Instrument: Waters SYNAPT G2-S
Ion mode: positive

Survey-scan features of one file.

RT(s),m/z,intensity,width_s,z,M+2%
654,349.324,2.9e2,30,-,-
655,272.091,4.1e2,57,-,-
655,799.235,3.3e2,24,-,-
656,836.226,6.1e2,63,1,-
656,667.578,5.7e2,21,-,-
656,346.307,5.1e2,14,-,-
656,577.244,3.5e2,10,-,-
656,677.573,3.2e2,19,-,-
657,306.302,5.2e2,76,-,-
657,528.190,5.1e2,16,-,-
657,600.457,5.0e2,18,-,-
657,603.270,4.4e2,15,-,-
657,708.585,3.7e2,32,-,-
658,532.235,3.7e2,44,-,-
659,327.195,2.8e2,18,-,-
660,696.616,4.8e2,21,-,-
660,309.143,3.9e2,35,-,-
660,693.605,3.8e2,33,-,-
660,420.234,3.7e2,67,-,-
660,322.163,3.6e2,53,-,-
660,225.092,3.0e2,9,-,-
660,474.131,2.7e2,16,-,-
661,319.127,4.7e2,30,-,-
661,376.351,4.0e2,28,-,-
661,361.138,3.2e2,19,-,-
663,701.304,4.8e2,10,-,-
663,400.134,4.3e2,54,-,-
663,263.053,4.2e2,22,-,-
663,448.127,3.8e2,36,-,-
663,283.083,2.9e2,15,-,-
663,374.334,2.8e2,12,-,-
665,705.603,4.9e2,13,-,-
665,253.115,3.4e2,14,-,-
666,404.090,5.7e2,20,-,-
666,352.118,4.0e2,23,-,-
666,674.306,3.7e2,47,-,-
666,643.261,3.2e2,9,-,-
666,230.092,2.9e2,12,-,-
666,474.180,2.8e2,12,-,-
667,186.104,4.0e2,26,-,-
667,351.109,3.3e2,31,-,-
667,779.645,3.2e2,25,-,-
668,744.550,2.8e2,21,-,-
669,332.109,5.9e2,24,-,-
670,682.570,5.0e2,32,-,-
670,613.168,3.2e2,5,-,-
670,371.121,3.1e2,10,-,-
670,670.260,2.9e2,10,-,-
671,139.120,3.3e2,9,-,-
672,800.612,3.5e2,13,-,-
672,630.267,3.1e2,14,-,-
672,753.631,2.8e2,6,-,-
673,667.579,5.5e2,11,-,-
673,432.167,5.2e2,9,1,-
673,417.161,3.8e2,49,-,-
673,276.103,3.0e2,18,-,-
674,695.627,5.6e2,7,-,-
674,333.056,3.1e2,37,-,-
674,292.119,2.9e2,11,-,-
675,286.067,4.1e2,13,-,-
675,217.101,3.9e2,80,-,-
675,338.157,3.5e2,28,-,-
676,345.092,4.3e2,42,-,-
676,332.305,3.0e2,9,-,-
676,559.235,2.9e2,14,-,-
676,313.155,2.8e2,16,-,-
677,387.093,4.9e2,25,-,-
677,526.422,4.8e2,30,-,-
677,472.167,4.1e2,30,-,-
677,291.082,3.6e2,12,-,-
677,373.065,3.5e2,31,-,-
677,488.138,3.4e2,14,-,-
677,343.290,3.3e2,29,-,-
677,458.154,3.1e2,27,-,-
679,501.190,5.6e2,48,-,-
679,258.275,4.5e2,68,-,-
679,550.246,4.4e2,12,-,-
679,332.182,4.0e2,22,-,-
679,335.336,4.0e2,12,-,-
679,413.259,3.7e2,26,-,-
679,305.060,3.4e2,22,-,-
679,772.344,3.0e2,9,-,-
679,506.269,2.9e2,23,-,-
679,474.128,2.8e2,11,-,-
680,389.108,3.5e2,15,-,-
682,432.173,6.0e2,33,-,-
683,295.122,5.3e2,12,-,-
684,306.301,4.0e2,19,-,-
684,468.381,3.5e2,17,-,-
685,407.329,3.9e2,29,-,-
686,612.165,4.1e2,12,-,-
686,258.075,3.4e2,25,-,-
687,283.086,3.9e2,6,-,-
687,318.090,3.4e2,11,-,-
687,252.119,3.1e2,12,-,-
687,843.375,2.9e2,12,-,-
687,682.578,2.9e2,8,-,-
687,487.148,2.9e2,9,-,-
688,536.158,5.4e2,7,-,-
688,232.062,3.2e2,9,-,-
688,556.436,2.9e2,21,-,-
690,295.129,6.4e2,8,-,-
690,371.121,3.5e2,7,-,-
690,474.129,3.1e2,10,-,-
690,424.196,2.9e2,10,-,-
690,147.009,2.9e2,52,-,-
690,724.653,2.8e2,9,-,-
691,289.087,4.1e2,9,-,-
692,707.583,3.7e2,35,-,-
693,253.115,4.0e2,44,-,-
693,295.171,4.0e2,10,-,-
693,745.346,3.6e2,17,-,-
694,417.103,5.6e2,27,-,-
694,324.147,4.1e2,10,-,-
694,236.088,3.3e2,11,-,-
695,401.127,6.2e2,13,-,-
695,316.086,4.1e2,8,-,-
695,333.054,3.9e2,7,-,-
695,349.325,3.4e2,7,-,-
695,351.110,3.3e2,12,-,-
695,195.119,2.9e2,6,-,-
696,404.097,3.3e2,9,-,-
697,688.188,5.6e2,16,-,-
697,766.627,3.9e2,18,-,-
697,280.092,2.8e2,14,-,-
698,538.154,2.9e2,19,-,-
699,537.157,4.4e2,14,-,-
699,376.353,2.8e2,19,-,-
700,706.325,3.1e2,11,-,-
702,316.082,4.8e2,5,-,-
702,230.091,3.3e2,16,-,-
703,144.100,2.8e2,13,-,-
704,488.200,3.4e2,18,-,-
704,289.084,2.8e2,17,-,-
704,361.120,2.8e2,11,-,-
705,707.574,4.3e2,6,-,-
705,387.097,3.8e2,10,-,-
705,401.210,3.4e2,54,-,-
705,550.620,3.2e2,8,-,-
705,667.551,2.8e2,25,-,-
706,230.095,4.0e2,9,-,-
706,779.648,3.4e2,30,-,-
707,222.071,4.1e2,23,-,-
707,258.275,3.7e2,53,-,-
707,265.023,3.4e2,13,-,-
708,461.202,3.2e2,11,-,-
708,252.120,3.0e2,13,-,-
709,693.597,2.8e2,9,-,-
710,814.590,5.0e2,11,-,-
711,166.084,3.3e2,21,-,-
711,772.343,3.2e2,10,-,-
711,416.108,3.1e2,42,-,-
711,333.054,2.9e2,15,-,-
711,208.094,2.8e2,23,-,-
712,423.194,6.4e2,15,-,-
712,432.168,6.2e2,11,-,-
712,316.084,5.3e2,7,-,-
712,104.069,5.0e2,13,-,-
712,332.182,4.5e2,11,-,-
712,361.066,4.1e2,29,-,-
712,361.123,3.8e2,10,-,-
712,420.234,3.7e2,29,-,-
712,365.104,3.7e2,29,-,-
712,277.113,3.5e2,6,-,-
714,336.148,6.4e2,37,-,-
714,352.121,6.2e2,10,-,-
714,361.116,5.7e2,13,-,-
714,744.550,4.5e2,25,-,-
714,304.082,4.3e2,22,-,-
714,277.068,3.7e2,39,-,-
714,199.178,3.3e2,14,-,-
714,272.090,3.2e2,16,-,-
714,532.234,3.2e2,8,-,-
714,417.162,3.1e2,11,-,-
714,530.521,3.1e2,27,-,-
714,376.351,3.1e2,16,-,-
714,506.269,3.0e2,25,-,-
715,536.161,5.6e2,21,-,-
715,414.161,5.2e2,12,-,-
715,454.158,4.2e2,12,-,-
715,474.181,3.2e2,15,-,-
715,302.041,3.2e2,29,-,-
715,415.030,2.8e2,37,-,-
715,432.158,2.7e2,12,-,-
716,692.583,3.9e2,11,-,-
716,305.059,3.6e2,39,-,-
716,432.103,3.4e2,22,-,-
716,588.200,3.1e2,70,-,-
716,300.213,2.9e2,9,-,-
716,300.108,2.9e2,23,-,-
716,599.225,2.7e2,18,-,-
717,303.084,3.4e2,46,-,-
717,311.165,3.3e2,11,-,-
717,352.105,3.2e2,8,-,-
717,546.392,3.0e2,34,-,-
717,122.059,2.9e2,35,-,-
717,402.403,2.9e2,53,-,-
718,536.154,6.1e2,17,-,-
718,682.568,5.5e2,17,-,-
718,572.223,4.0e2,7,-,-
718,170.126,3.9e2,13,-,-
718,670.820,2.9e2,11,-,-
719,180.101,5.1e2,24,-,-
719,329.100,4.5e2,20,-,-
719,528.505,3.1e2,7,-,-
719,658.496,3.0e2,5,-,-
720,345.093,4.2e2,18,-,-
720,400.135,4.0e2,25,-,-
720,413.260,3.8e2,23,-,-
720,322.342,3.7e2,12,-,-
720,361.132,2.8e2,9,-,-
721,290.069,6.6e2,29,-,-
721,371.118,5.7e2,4,-,-
721,337.138,4.9e2,27,-,-
721,348.083,4.6e2,23,-,-
721,512.408,4.5e2,16,-,-
722,318.093,4.1e2,37,-,-
722,399.352,3.1e2,17,-,-
723,422.188,3.9e2,21,-,-
723,355.363,3.2e2,38,-,-
723,341.013,3.2e2,37,-,-
723,263.095,3.0e2,8,-,-
723,363.157,2.8e2,9,-,-
724,403.141,5.8e2,10,-,-
724,387.091,5.4e2,37,-,-
724,332.059,4.0e2,5,-,-
724,296.129,3.2e2,20,-,-
724,311.131,3.2e2,11,-,-
724,309.142,3.2e2,28,-,-
724,363.368,2.9e2,12,-,-
724,306.043,2.8e2,16,-,-
725,339.368,5.6e2,9,-,-
725,282.090,5.1e2,15,-,-
725,194.150,3.7e2,7,-,-
725,230.091,3.7e2,6,-,-
726,688.198,3.9e2,12,-,-
726,374.336,3.7e2,36,-,-
726,351.085,2.8e2,11,-,-
728,432.169,4.2e2,12,-,-
728,317.081,3.7e2,12,-,-
728,363.305,3.3e2,22,-,-
729,185.078,5.1e2,73,-,-
729,613.174,4.7e2,52,-,-
729,361.120,3.0e2,9,-,-
729,799.231,3.0e2,11,-,-
729,482.398,2.8e2,24,-,-
730,712.601,3.2e2,12,-,-
730,230.094,2.7e2,7,-,-
731,186.071,2.7e2,12,-,-
732,762.212,4.7e2,12,-,-
734,388.117,4.1e2,6,-,-
734,272.091,3.9e2,22,-,-
734,402.118,3.2e2,39,-,-
734,706.339,2.8e2,9,-,-
735,122.079,4.9e2,53,-,-
735,283.086,4.1e2,38,-,-
735,280.115,3.0e2,37,-,-
736,761.197,3.9e2,6,-,-
736,777.378,2.8e2,14,-,-
737,432.172,5.8e2,95,-,-
737,133.061,3.7e2,8,-,-
737,269.300,3.7e2,52,-,-
737,570.449,3.4e2,62,-,-
737,488.198,3.1e2,8,-,-
737,580.287,2.9e2,26,-,-
738,371.119,5.9e2,37,-,-
738,116.069,4.1e2,72,-,-
738,429.233,3.8e2,13,-,-
738,348.080,3.6e2,14,-,-
738,311.167,3.4e2,28,-,-
739,667.576,5.8e2,18,-,-
739,815.593,4.4e2,5,-,-
739,332.059,3.4e2,15,-,-
739,532.235,3.4e2,38,-,-
739,345.098,2.9e2,12,-,-
740,328.353,4.3e2,26,-,-
740,420.238,2.8e2,11,-,-
741,208.094,3.3e2,52,-,-
741,812.891,3.0e2,24,-,-
742,361.064,3.6e2,9,-,-
742,196.876,2.7e2,24,-,-
744,696.621,6.4e2,6,-,-
744,387.094,6.2e2,12,-,-
744,544.169,4.5e2,13,-,-
744,230.044,4.3e2,5,-,-
744,276.106,3.5e2,12,-,-
744,461.199,3.2e2,11,-,-
744,667.549,2.7e2,15,-,-
745,282.089,5.6e2,44,-,-
745,296.291,4.9e2,26,-,-
745,393.242,4.4e2,22,-,-
745,599.227,3.3e2,29,-,-
745,349.133,3.3e2,15,-,-
745,378.093,2.8e2,7,-,-
746,454.155,6.2e2,32,-,-
746,210.071,5.9e2,42,-,-
746,332.185,5.0e2,19,-,-
746,346.129,4.6e2,5,-,-
746,487.504,4.4e2,12,-,-
746,643.254,3.2e2,7,-,-
746,435.171,3.1e2,17,-,-
746,334.067,3.0e2,10,-,-
746,199.178,3.0e2,36,-,-
746,306.054,2.9e2,11,-,-
746,237.071,2.8e2,15,-,-
747,652.560,5.4e2,58,-,-
747,281.047,4.9e2,31,-,-
747,263.052,4.8e2,26,-,-
747,332.053,4.4e2,36,-,-
747,300.212,3.7e2,27,-,-
747,147.008,3.6e2,40,-,-
747,310.198,2.9e2,14,-,-
748,351.109,4.9e2,37,-,-
748,488.139,3.9e2,18,-,-
748,772.342,3.4e2,20,-,-
748,745.344,3.0e2,24,-,-
749,470.129,5.8e2,11,1,-
749,361.067,5.7e2,27,-,-
749,258.276,3.7e2,19,-,-
749,777.377,3.6e2,20,-,-
749,705.602,3.3e2,21,-,-
750,528.189,5.9e2,39,-,-
750,692.595,5.4e2,13,-,-
750,361.117,4.8e2,15,-,-
750,277.067,4.4e2,34,-,-
750,472.163,3.9e2,38,-,-
750,265.023,3.0e2,37,-,-
751,300.110,4.7e2,27,-,-
751,283.085,3.3e2,12,-,-
752,291.083,4.2e2,19,-,-
752,122.059,3.4e2,16,-,-
752,258.076,3.2e2,51,-,-
752,329.099,3.2e2,27,-,-
753,752.632,6.1e2,41,1,-
753,490.155,4.5e2,11,-,-
753,742.356,3.3e2,9,-,-
753,401.211,3.1e2,17,-,-
753,331.096,3.0e2,46,-,-
754,556.432,6.5e2,23,-,-
754,306.302,5.6e2,6,-,-
754,311.129,4.2e2,43,-,-
754,292.122,3.7e2,10,-,-
754,526.421,3.5e2,11,-,-
754,386.143,3.4e2,16,-,-
754,247.036,3.2e2,54,-,-
754,763.209,3.2e2,8,-,-
754,399.351,3.2e2,21,-,-
754,393.243,3.0e2,25,-,-
755,336.147,5.1e2,26,-,-
755,739.624,4.6e2,18,-,-
756,303.081,4.7e2,9,-,-
756,479.207,3.3e2,10,-,-
757,303.062,6.1e2,35,-,-
757,471.176,5.0e2,51,-,-
757,339.368,4.6e2,11,-,-
757,800.576,4.2e2,36,-,-
757,488.198,4.0e2,16,-,-
757,348.078,3.8e2,7,-,-
757,373.066,3.3e2,19,-,-
757,458.158,3.2e2,8,-,-
757,172.040,3.1e2,20,-,-
757,166.083,2.9e2,25,-,-
757,416.110,2.8e2,8,-,-
758,779.649,4.6e2,24,-,-
758,351.112,4.6e2,8,-,-
758,792.664,4.5e2,27,1,-
758,474.179,3.9e2,12,-,-
760,448.129,5.2e2,60,-,-
760,536.157,5.1e2,39,-,-
760,600.460,4.1e2,42,-,-
760,338.158,3.9e2,12,-,-
760,432.102,3.1e2,24,-,-
760,848.404,2.8e2,7,-,-
762,407.332,3.0e2,8,-,-
762,497.824,3.0e2,4,-,-
762,471.112,2.9e2,18,-,-
763,667.581,4.5e2,24,-,-
763,693.605,2.9e2,13,-,-
765,644.487,3.4e2,43,-,-
766,186.103,4.0e2,45,-,-
767,762.213,5.2e2,11,1,-
767,693.598,4.2e2,34,-,-
767,506.271,4.1e2,39,-,-
768,615.201,4.5e2,27,-,-
768,114.090,3.6e2,10,-,-
768,304.081,3.1e2,20,-,-
769,265.022,3.3e2,20,-,-
771,351.108,5.1e2,15,-,-
771,333.053,4.2e2,39,-,-
771,745.555,2.8e2,11,-,-
773,230.094,3.8e2,7,-,-
773,812.891,3.7e2,13,-,-
773,335.336,3.4e2,10,-,-
773,196.875,2.9e2,35,-,-
773,361.128,2.8e2,11,-,-
774,429.236,3.4e2,9,-,-
776,403.139,3.7e2,15,-,-
776,277.115,3.2e2,7,-,-
776,506.271,3.1e2,14,-,-
777,290.070,5.9e2,16,-,-
